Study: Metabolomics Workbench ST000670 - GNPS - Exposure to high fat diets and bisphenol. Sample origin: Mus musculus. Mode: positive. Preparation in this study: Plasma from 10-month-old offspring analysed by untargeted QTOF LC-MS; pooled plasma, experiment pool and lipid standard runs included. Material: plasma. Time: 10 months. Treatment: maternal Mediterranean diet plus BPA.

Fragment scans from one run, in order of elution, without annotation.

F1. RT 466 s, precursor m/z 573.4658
|MZ|norm. int.|
|---:|---:|
|59.0613|230|
|281.2926|101|
|282.2780|504|
|309.3309|114|
|310.3095|428|
|310.3386|106|
|327.3357|133|
|391.2803|273|
|429.2430|90|
|429.3710|233|
|520.4703|152|
|548.4847|172|
|565.5668|1000|
|573.4670|152|

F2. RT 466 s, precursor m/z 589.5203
|MZ|norm. int.|
|---:|---:|
|282.2759|253|
|299.3017|104|
|310.3092|290|
|391.2824|149|
|429.3750|94|
|548.4688|106|
|565.4938|36|
|565.5086|134|
|565.5618|729|
|573.4655|63|
|573.4856|90|
|573.5151|54|
|573.5476|63|
|589.5165|1000|

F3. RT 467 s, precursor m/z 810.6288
|MZ|norm. int.|
|---:|---:|
|184.0729|529|
|605.5499|22|
|627.5276|78|
|627.5856|66|
|640.6288|21|
|751.5260|106|
|751.5794|167|
|762.6005|91|
|784.5828|28|
|785.5859|26|
|802.6325|1000|
|808.0128|22|

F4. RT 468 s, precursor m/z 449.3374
|MZ|norm. int.|
|---:|---:|
|59.0617|887|
|149.0229|425|
|167.0365|23|
|279.1602|95|
|301.1472|60|
|391.2850|348|
|413.2676|1000|
|413.3013|91|
|436.3405|357|
|449.3344|335|

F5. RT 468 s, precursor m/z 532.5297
|MZ|norm. int.|
|---:|---:|
|89.0613|82|
|133.0850|129|
|143.0154|666|
|151.0950|1000|
|329.2146|624|
|391.2819|98|
|413.2639|352|
|436.3392|216|
|449.3366|273|
|478.3455|72|
|478.3870|444|
|515.3491|75|
|515.4147|903|
|532.5263|777|

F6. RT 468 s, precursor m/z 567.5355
|MZ|norm. int.|
|---:|---:|
|143.0155|202|
|151.0967|249|
|329.2116|402|
|347.2365|146|
|391.2850|69|
|413.2658|226|
|413.2919|68|
|449.3370|218|
|478.3878|268|
|515.4101|1000|
|532.4354|141|
|532.4564|242|
|532.5307|821|
|532.5690|101|

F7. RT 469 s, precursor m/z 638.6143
|MZ|norm. int.|
|---:|---:|
|283.2643|191|
|383.3156|505|
|383.3334|189|
|415.2520|146|
|439.3742|306|
|515.4109|231|
|532.5328|169|
|600.4601|452|
|600.5173|358|
|600.5616|245|
|602.5434|94|
|603.5242|113|
|621.3052|185|
|638.6120|1000|

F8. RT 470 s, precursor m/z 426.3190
|MZ|norm. int.|
|---:|---:|
|149.0221|70|
|177.0407|34|
|195.0166|36|
|195.0537|36|
|219.0627|120|
|237.0608|30|
|264.2697|32|
|279.0913|145|
|279.1164|43|
|383.2513|38|
|383.2816|38|
|383.3318|1000|
|409.2795|127|
|426.3238|40|

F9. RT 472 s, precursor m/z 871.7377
|MZ|norm. int.|
|---:|---:|
|184.0725|185|
|670.6320|21|
|691.5948|22|
|773.5121|31|
|774.6370|46|
|809.6501|49|
|812.5624|33|
|813.6843|1000|
|832.5886|159|
|832.6626|492|
|871.7363|146|

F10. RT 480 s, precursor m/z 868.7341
|MZ|norm. int.|
|---:|---:|
|59.0615|39|
|184.0724|109|
|264.2666|44|
|612.6101|29|
|630.6133|63|
|790.6265|155|
|792.6509|1000|
|810.5969|157|
|868.7303|929|

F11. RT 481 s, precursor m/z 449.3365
|MZ|norm. int.|
|---:|---:|
|59.0617|1000|
|149.0212|222|
|167.0324|69|
|279.1612|121|
|313.2392|25|
|391.2816|400|
|429.2477|59|
|429.3764|83|
|436.3419|440|
|449.3386|288|

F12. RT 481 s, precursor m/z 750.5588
|MZ|norm. int.|
|---:|---:|
|88.1122|77|
|239.2330|20|
|247.2484|38|
|265.2527|38|
|313.2731|575|
|339.2894|649|
|391.2853|43|
|577.5189|1000|
|595.5293|61|
|609.5677|25|
|612.5569|390|
|750.5589|428|

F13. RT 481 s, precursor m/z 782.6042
|MZ|norm. int.|
|---:|---:|
|184.0731|74|
|313.2708|11|
|339.2913|16|
|577.5184|45|
|597.4842|19|
|612.5490|20|
|617.5865|12|
|641.5872|421|
|721.4780|38|
|723.4874|13|
|737.5417|33|
|750.5628|43|
|780.5723|359|
|782.5957|1000|

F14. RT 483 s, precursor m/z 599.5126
|MZ|norm. int.|
|---:|---:|
|59.0629|109|
|231.0923|33|
|413.2683|1000|
|413.3214|38|
|490.3861|42|

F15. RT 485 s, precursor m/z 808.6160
|MZ|norm. int.|
|---:|---:|
|184.0728|169|
|388.2927|23|
|617.5872|333|
|625.5163|75|
|667.6024|161|
|749.5097|110|
|758.5731|1000|

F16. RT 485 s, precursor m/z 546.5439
|MZ|norm. int.|
|---:|---:|
|89.0594|69|
|133.0853|38|
|151.0963|291|
|159.1174|32|
|163.1529|33|
|333.3044|42|
|347.3141|29|
|383.3315|1000|
|449.3708|22|
|546.5435|345|

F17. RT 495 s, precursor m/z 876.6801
|MZ|norm. int.|
|---:|---:|
|184.0719|241|
|789.6140|40|
|830.6034|22|
|852.5721|21|
|852.6841|405|
|866.5588|32|
|866.6622|1000|
|876.6816|939|

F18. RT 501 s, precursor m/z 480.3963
|MZ|norm. int.|
|---:|---:|
|88.1129|490|
|89.1172|95|
|401.2280|104|
|478.3375|237|
|478.3861|1000|
|480.3978|159|

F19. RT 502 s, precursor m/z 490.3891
|MZ|norm. int.|
|---:|---:|
|100.1129|260|
|299.0836|62|
|403.3624|143|
|478.3828|1000|
|480.4012|234|
|490.3957|217|

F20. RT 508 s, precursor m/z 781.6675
|MZ|norm. int.|
|---:|---:|
|313.2728|109|
|327.2894|160|
|341.3059|104|
|579.5369|1000|
|591.3959|212|
|597.5444|29|
|598.4878|42|
|614.4026|48|
|614.5723|131|
|721.5756|29|
|722.4865|57|
|764.5212|28|
|781.6691|115|

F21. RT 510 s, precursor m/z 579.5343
|MZ|norm. int.|
|---:|---:|
|149.0198|68|
|279.1570|31|
|307.1065|44|
|363.1681|24|
|391.2829|393|
|413.2641|721|
|419.2389|95|
|436.3411|278|
|475.2959|54|
|492.4085|244|
|579.5331|1000|

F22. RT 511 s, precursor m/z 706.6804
|MZ|norm. int.|
|---:|---:|
|59.0619|196|
|264.2685|24|
|579.5345|433|
|616.1722|35|
|630.6220|39|
|631.6204|88|
|648.6215|14|
|649.6292|32|
|670.6091|433|
|676.6204|266|
|694.5368|72|
|694.6327|34|
|694.6965|17|
|706.6813|1000|

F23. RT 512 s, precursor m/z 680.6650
|MZ|norm. int.|
|---:|---:|
|59.0616|94|
|495.2598|36|
|551.3311|84|
|604.5933|48|
|605.5502|62|
|607.3915|83|
|630.6122|44|
|643.5625|30|
|644.5300|40|
|644.5920|999|
|645.5477|619|
|645.5977|1000|
|663.4475|226|
|680.6646|491|

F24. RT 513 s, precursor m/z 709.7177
|MZ|norm. int.|
|---:|---:|
|88.1122|391|
|385.3295|400|
|551.3343|288|
|604.6017|218|
|607.3928|279|
|644.5923|756|
|645.5437|366|
|645.5977|855|
|651.5887|148|
|663.4573|437|
|680.6653|601|
|686.4241|178|
|686.5810|787|
|709.7162|1000|

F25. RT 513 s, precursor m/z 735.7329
|MZ|norm. int.|
|---:|---:|
|88.1126|289|
|184.0728|46|
|282.2787|48|
|604.5981|63|
|630.6203|138|
|644.5991|63|
|645.5977|71|
|648.6235|71|
|663.4595|60|
|680.6622|71|
|686.5835|120|
|709.5146|67|
|709.7144|245|
|735.7334|1000|

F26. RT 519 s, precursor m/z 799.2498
|MZ|norm. int.|
|---:|---:|
|59.0618|102|
|149.0224|75|
|184.0729|130|
|299.0606|143|
|355.0679|43|
|359.0273|66|
|391.2842|206|
|392.2861|183|
|415.0355|51|
|429.0876|66|
|503.1068|130|
|758.2219|1000|
|758.5671|673|
|799.2459|937|

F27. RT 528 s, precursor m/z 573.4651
|MZ|norm. int.|
|---:|---:|
|59.0624|237|
|165.0916|141|
|177.0909|41|
|191.1049|63|
|205.1199|27|
|219.1359|31|
|284.2798|42|
|384.3283|31|
|411.3594|39|
|429.2421|186|
|429.2784|33|
|429.3188|28|
|429.3726|1000|
|573.4628|339|

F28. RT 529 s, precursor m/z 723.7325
|MZ|norm. int.|
|---:|---:|
|369.2970|95|
|369.3517|214|
|370.3561|239|
|383.3150|409|
|411.3457|135|
|439.3767|320|
|495.4438|105|
|523.4708|107|
|551.5020|197|
|618.6158|166|
|656.5831|1000|
|663.4553|87|
|706.5079|324|
|723.7418|164|

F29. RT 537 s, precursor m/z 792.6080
|MZ|norm. int.|
|---:|---:|
|88.1119|69|
|282.2769|24|
|300.2880|25|
|383.3196|31|
|409.3299|37|
|646.6548|27|
|664.6619|218|
|665.4548|36|
|672.6270|1000|
|682.5899|76|
|682.6205|48|
|682.6692|418|
|682.7309|22|
|792.6036|540|

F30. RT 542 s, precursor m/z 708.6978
|MZ|norm. int.|
|---:|---:|
|264.2689|170|
|282.2791|39|
|443.2985|20|
|614.6228|35|
|632.6336|427|
|650.4689|1000|
|650.6429|78|
|663.4616|21|
|708.6961|96|

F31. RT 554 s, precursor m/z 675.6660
|MZ|norm. int.|
|---:|---:|
|360.3528|665|
|640.6288|1000|
|658.6401|34|
|675.6674|208|

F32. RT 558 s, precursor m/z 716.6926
|MZ|norm. int.|
|---:|---:|
|59.0618|380|
|643.6390|45|
|703.6967|1000|
|716.6903|779|

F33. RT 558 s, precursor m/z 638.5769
|MZ|norm. int.|
|---:|---:|
|125.1340|179|
|603.6494|591|
|620.6119|800|
|620.6707|400|
|621.3161|1000|

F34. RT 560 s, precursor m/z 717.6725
|MZ|norm. int.|
|---:|---:|
|59.0615|235|
|60.0822|32|
|184.0728|40|
|369.3525|59|
|581.5428|43|
|638.6199|32|
|640.6357|27|
|641.6378|28|
|696.5978|1000|

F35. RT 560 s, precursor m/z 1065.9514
|MZ|norm. int.|
|---:|---:|
|149.0225|123|
|167.0329|42|
|279.1589|73|
|360.3526|42|
|391.2855|1000|
|392.2901|24|
|640.6304|643|
|658.6407|22|
|675.6682|237|
|696.6016|40|
|717.7053|75|
|745.7045|29|
|745.7474|128|
|1065.9478|171|

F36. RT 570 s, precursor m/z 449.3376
|MZ|norm. int.|
|---:|---:|
|59.0617|191|
|301.1367|61|
|391.2927|63|
|411.9544|24|
|413.2663|1000|

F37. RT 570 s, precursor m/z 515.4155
|MZ|norm. int.|
|---:|---:|
|143.0130|62|
|149.0240|43|
|301.1424|62|
|307.1180|140|
|329.2104|113|
|363.1697|117|
|383.3268|70|
|413.2626|1000|
|419.2410|140|
|449.3409|169|
|475.2993|184|
|475.4098|39|
|492.4014|703|
|515.4113|202|

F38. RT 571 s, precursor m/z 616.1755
|MZ|norm. int.|
|---:|---:|
|309.2770|413|
|337.3108|496|
|355.0741|70|
|413.2617|322|
|449.3370|79|
|492.3088|49|
|492.3959|212|
|515.3560|68|
|557.1620|132|
|557.2048|53|
|610.5408|37|
|610.5692|537|
|614.2079|37|
|616.1766|1000|

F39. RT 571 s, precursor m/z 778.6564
|MZ|norm. int.|
|---:|---:|
|184.0723|259|
|271.0501|22|
|413.2617|24|
|491.3397|75|
|610.5743|29|
|616.1755|113|
|616.5374|23|
|743.6219|236|
|759.5991|22|
|760.5814|1000|
|760.6754|21|
|761.6308|68|
|778.6609|258|

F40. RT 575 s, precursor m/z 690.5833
|MZ|norm. int.|
|---:|---:|
|137.1338|38|
|191.1082|33|
|257.2473|25|
|283.2241|23|
|369.3544|141|
|393.3101|23|
|453.3344|59|
|481.3684|34|
|537.3967|1000|
|537.6166|41|
|575.5214|25|
|673.5043|31|
|673.5455|123|
|690.5825|674|

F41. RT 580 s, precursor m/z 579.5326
|MZ|norm. int.|
|---:|---:|
|251.0453|28|
|269.1553|25|
|307.1079|65|
|363.1704|135|
|367.1607|22|
|419.2355|111|
|475.2995|114|
|475.3418|38|
|492.1687|37|
|492.3226|43|
|492.4059|661|
|506.3736|17|
|519.2761|18|
|579.5341|1000|

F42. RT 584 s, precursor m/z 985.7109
|MZ|norm. int.|
|---:|---:|
|291.2315|63|
|347.2580|24|
|655.4910|99|
|677.4736|19|
|854.7157|24|
|890.7277|49|
|963.7268|787|
|980.7571|206|
|981.2751|30|
|985.7101|1000|

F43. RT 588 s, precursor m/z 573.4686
|MZ|norm. int.|
|---:|---:|
|59.0620|484|
|59.0847|18|
|102.1261|23|
|130.1573|126|
|300.2669|40|
|415.2759|47|
|455.3726|16|
|513.8071|35|
|538.4897|54|
|555.3531|73|
|573.4661|1000|

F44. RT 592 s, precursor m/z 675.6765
|MZ|norm. int.|
|---:|---:|
|303.3023|43|
|321.3149|73|
|338.3394|394|
|360.3541|70|
|557.1706|33|
|616.1739|427|
|640.6208|199|
|640.6384|83|
|658.6514|1000|
|675.6767|182|

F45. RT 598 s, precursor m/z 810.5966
|MZ|norm. int.|
|---:|---:|
|184.0728|245|
|491.4126|34|
|493.4320|59|
|495.4420|87|
|519.4370|171|
|521.4574|137|
|547.4811|49|
|549.4909|69|
|575.5027|124|
|577.5214|115|
|786.5985|865|
|792.5802|33|
|792.7120|659|
|810.5967|1000|

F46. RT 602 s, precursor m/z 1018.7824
|MZ|norm. int.|
|---:|---:|
|925.7235|67|
|927.7300|25|
|972.8006|214|
|985.7006|163|
|985.7962|1000|
|1018.7853|170|

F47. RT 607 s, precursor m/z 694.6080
|MZ|norm. int.|
|---:|---:|
|153.0892|113|
|191.1074|49|
|191.1787|81|
|205.1968|54|
|219.1366|51|
|247.2417|51|
|407.2527|46|
|417.3399|79|
|431.3560|56|
|457.3688|84|
|485.4000|57|
|579.5322|1000|
|677.5892|255|
|694.6145|895|

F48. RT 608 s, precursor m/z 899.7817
|MZ|norm. int.|
|---:|---:|
|495.4405|14|
|521.4579|25|
|523.4724|12|
|549.4894|15|
|577.5178|14|
|599.4989|25|
|600.5053|83|
|601.5106|143|
|602.5152|109|
|603.5255|13|
|604.5336|12|
|794.7244|64|
|882.7562|101|
|899.7822|1000|

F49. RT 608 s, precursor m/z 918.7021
|MZ|norm. int.|
|---:|---:|
|599.4970|34|
|600.5057|124|
|601.5118|202|
|602.5151|170|
|603.5270|24|
|604.5291|21|
|882.7570|160|
|899.7820|1000|
|918.7046|851|

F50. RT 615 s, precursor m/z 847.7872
|MZ|norm. int.|
|---:|---:|
|547.4742|141|
|548.4751|282|
|549.4879|390|
|550.4921|693|
|551.5040|60|
|552.5079|111|
|573.4898|448|
|574.4931|921|
|575.5043|459|
|576.5089|1000|
|578.5237|82|
|601.5178|62|
|602.5232|161|
|830.7308|204|

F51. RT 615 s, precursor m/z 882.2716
|MZ|norm. int.|
|---:|---:|
|263.2367|35|
|573.4879|133|
|575.5036|1000|
|577.5165|30|
|599.5035|600|
|601.5182|135|
|855.7456|103|
|872.7725|38|
|882.2688|39|

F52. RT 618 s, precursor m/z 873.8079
|MZ|norm. int.|
|---:|---:|
|573.4876|68|
|574.4919|130|
|575.5033|595|
|576.5060|1000|
|577.5178|62|
|578.5214|111|
|599.5037|322|
|600.5071|721|
|601.5190|39|
|602.5217|99|
|834.7547|55|
|838.7338|46|
|856.7469|495|
|870.9656|32|

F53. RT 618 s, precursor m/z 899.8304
|MZ|norm. int.|
|---:|---:|
|263.2374|49|
|575.5027|36|
|576.5071|63|
|599.5028|535|
|600.5062|799|
|601.5173|740|
|602.5209|1000|
|603.5366|61|
|604.5357|97|
|626.5234|45|
|864.7527|92|
|877.7249|90|
|882.7615|877|
|896.9061|64|

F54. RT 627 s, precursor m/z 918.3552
|MZ|norm. int.|
|---:|---:|
|611.9256|51|
|612.8862|370|
|613.8910|1000|
|614.8990|386|
|615.5128|80|
|615.7036|30|
|615.8964|79|
|915.4075|48|
|918.3504|1000|

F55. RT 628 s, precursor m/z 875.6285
|MZ|norm. int.|
|---:|---:|
|263.2372|40|
|265.2525|21|
|313.2739|21|
|575.5044|677|
|576.5070|936|
|577.5192|580|
|578.5218|810|
|601.5198|662|
|602.5230|1000|
|603.5369|78|
|604.5388|179|
|840.7509|43|
|858.7660|284|
|872.9851|57|

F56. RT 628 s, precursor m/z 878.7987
|MZ|norm. int.|
|---:|---:|
|575.5042|517|
|576.5084|1000|
|577.5185|524|
|578.5221|866|
|579.5236|72|
|580.5271|46|
|601.5185|441|
|602.5225|969|
|603.5290|98|
|604.5323|195|
|605.5312|55|
|858.7622|68|
|875.7876|115|
|878.8016|731|

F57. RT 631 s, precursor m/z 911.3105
|MZ|norm. int.|
|---:|---:|
|575.5035|46|
|577.5163|99|
|599.5020|153|
|601.5176|1000|
|603.5325|731|
|606.8474|63|
|607.8512|77|
|608.8590|67|
|609.8652|58|
|610.8738|42|
|627.5348|115|
|883.7731|72|
|900.8025|51|
|911.3099|484|

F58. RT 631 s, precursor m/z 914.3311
|MZ|norm. int.|
|---:|---:|
|601.5208|25|
|603.5332|17|
|606.8467|16|
|607.8549|21|
|608.8604|35|
|609.8676|209|
|610.8740|227|
|611.8799|179|
|612.8862|99|
|613.8912|41|
|911.3099|77|
|911.7500|10|
|914.3295|1000|

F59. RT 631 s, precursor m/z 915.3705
|MZ|norm. int.|
|---:|---:|
|609.8680|208|
|610.8741|1000|
|611.8815|996|
|612.8867|592|
|613.8921|197|
|614.8923|28|

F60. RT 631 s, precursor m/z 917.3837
|MZ|norm. int.|
|---:|---:|
|610.8728|73|
|611.8804|157|
|612.8856|1000|
|613.8925|647|
|614.8973|64|
|915.3337|66|

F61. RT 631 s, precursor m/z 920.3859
|MZ|norm. int.|
|---:|---:|
|611.8793|84|
|612.8865|1000|
|613.8920|840|
|614.8961|630|
|615.8995|686|
|616.9019|27|
|917.3468|302|

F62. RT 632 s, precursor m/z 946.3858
|MZ|norm. int.|
|---:|---:|
|613.8932|20|
|614.8974|61|
|615.8973|84|
|616.9005|83|
|920.3571|31|
|921.2970|150|
|921.3609|127|
|921.7302|384|
|922.3033|676|
|946.3828|1000|

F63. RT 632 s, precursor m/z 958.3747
|MZ|norm. int.|
|---:|---:|
|59.0629|55|
|102.1285|29|
|921.2921|37|
|921.3628|37|
|921.7303|117|
|922.3019|185|
|945.8544|21|
|946.3833|1000|
|946.7361|259|
|946.7912|40|
|946.8510|26|
|946.8812|49|
|958.3721|738|

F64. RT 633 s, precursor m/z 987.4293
|MZ|norm. int.|
|---:|---:|
|88.1126|147|
|905.7573|84|
|946.3817|116|
|946.7422|31|
|957.7792|212|
|958.3749|216|
|958.7834|971|
|958.8671|99|
|987.4230|1000|

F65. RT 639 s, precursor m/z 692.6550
|MZ|norm. int.|
|---:|---:|
|161.1320|23|
|369.3526|466|
|370.3559|1000|
|371.3595|666|
|675.5989|30|

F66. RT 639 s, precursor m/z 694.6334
|MZ|norm. int.|
|---:|---:|
|147.1169|37|
|161.1322|50|
|162.1352|42|
|175.1477|35|
|243.2099|33|
|244.2145|41|
|369.3511|465|
|370.3552|1000|
|371.3584|751|
|372.3621|127|
|373.3658|36|
|579.5352|146|
|692.6207|104|
|694.6320|98|

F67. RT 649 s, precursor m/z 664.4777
|MZ|norm. int.|
|---:|---:|
|333.2769|22|
|361.3093|110|
|369.3511|236|
|373.3118|73|
|383.3325|64|
|383.3659|63|
|401.3353|21|
|562.4061|38|
|649.4275|21|
|649.5936|1000|

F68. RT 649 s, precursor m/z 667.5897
|MZ|norm. int.|
|---:|---:|
|147.1163|25|
|161.1319|29|
|369.3526|765|
|370.3563|1000|

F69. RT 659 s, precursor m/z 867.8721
|MZ|norm. int.|
|---:|---:|
|537.5248|27|
|579.5352|510|
|580.5385|1000|

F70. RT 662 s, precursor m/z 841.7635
|MZ|norm. int.|
|---:|---:|
|537.5247|402|
|549.4882|16|
|563.5393|405|
|565.5541|33|
|577.5182|99|
|591.5702|14|
|819.7772|54|
|836.6121|14|
|836.8063|220|
|841.7623|1000|

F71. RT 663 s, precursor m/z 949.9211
|MZ|norm. int.|
|---:|---:|
|561.5215|68|
|563.5385|173|
|565.5548|1000|
|575.5035|219|
|589.5564|635|
|603.5327|62|
|845.7985|37|
|862.8209|219|
|867.7743|22|

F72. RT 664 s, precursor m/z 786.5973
|MZ|norm. int.|
|---:|---:|
|161.1321|28|
|175.1472|23|
|184.0726|213|
|259.2436|21|
|368.1868|27|
|369.3513|1000|
|397.3814|39|
|565.5592|279|
|565.6000|21|
|607.5555|22|
|642.6112|75|
|786.6023|889|

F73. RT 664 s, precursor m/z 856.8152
|MZ|norm. int.|
|---:|---:|
|184.0720|184|
|369.3523|270|
|525.4630|16|
|557.5287|28|
|559.5457|436|
|561.5607|24|
|565.5532|137|
|642.6240|23|
|786.6039|743|
|839.7915|76|
|856.8108|1000|

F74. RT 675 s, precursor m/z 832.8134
|MZ|norm. int.|
|---:|---:|
|257.2488|19|
|369.3502|138|
|383.3650|27|
|515.4163|16|
|533.5195|30|
|535.5434|579|
|559.5428|402|
|561.5630|17|
|656.6246|20|
|661.5886|149|
|665.4702|15|
|682.6364|22|
|815.7886|32|
|832.8095|1000|

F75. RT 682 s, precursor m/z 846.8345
|MZ|norm. int.|
|---:|---:|
|219.1380|25|
|383.3135|23|
|383.3333|43|
|478.3880|510|
|547.5349|28|
|549.5587|457|
|573.5617|265|
|573.5969|34|
|575.5791|34|
|579.5367|1000|
|694.5391|114|
|694.6007|49|
|759.5906|26|
|846.8254|606|

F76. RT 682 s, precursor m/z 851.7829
|MZ|norm. int.|
|---:|---:|
|263.2334|28|
|383.3268|27|
|478.3913|279|
|549.5595|575|
|573.5601|328|
|578.5190|92|
|579.5325|526|
|694.5327|66|
|829.6632|27|
|846.6440|70|
|846.6716|34|
|846.7809|47|
|846.8268|658|
|851.7822|1000|

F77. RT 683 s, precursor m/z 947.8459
|MZ|norm. int.|
|---:|---:|
|599.5051|16|
|601.5164|18|
|619.6069|9|
|643.6014|63|
|645.6185|186|
|647.6356|11|
|661.6106|6|
|851.7802|5|
|925.8550|47|
|934.8822|31|
|942.8860|182|
|944.7975|5|
|947.8420|1000|

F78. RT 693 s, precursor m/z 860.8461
|MZ|norm. int.|
|---:|---:|
|184.0712|126|
|559.5433|116|
|561.5607|244|
|563.5755|627|
|587.5750|305|
|593.5873|151|
|758.5677|1000|
|843.8169|32|
|860.8431|991|

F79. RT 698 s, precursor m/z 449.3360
|MZ|norm. int.|
|---:|---:|
|59.0620|1000|
|88.1122|39|
|102.1291|28|
|149.0229|118|
|261.1468|80|
|279.1577|52|
|302.9683|24|
|391.2816|251|
|413.2690|307|
|429.2448|38|
|429.3745|182|
|436.2892|39|
|436.3393|561|

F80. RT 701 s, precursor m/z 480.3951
|MZ|norm. int.|
|---:|---:|
|88.1123|890|
|89.1155|312|
|90.1189|29|
|408.9929|20|
|445.3612|33|
|463.3790|42|
|480.3936|1000|

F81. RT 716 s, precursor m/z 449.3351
|MZ|norm. int.|
|---:|---:|
|59.0620|1000|

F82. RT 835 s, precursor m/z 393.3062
|MZ|norm. int.|
|---:|---:|
|57.0711|34|
|71.0866|43|
|113.1313|22|
|149.0223|1000|
|150.0255|957|
|151.0274|593|
|167.0329|128|
|168.0361|145|
|169.0382|78|
|280.1627|60|
|281.1650|102|

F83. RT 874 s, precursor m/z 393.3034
|MZ|norm. int.|
|---:|---:|
|57.0712|28|
|71.0867|43|
|149.0224|1000|
|150.0258|915|
|151.0270|562|
|167.0329|122|
|168.0364|144|
|169.0374|106|
|209.0799|23|
|210.0816|23|
|280.1616|65|
|281.1658|92|
|287.8957|21|
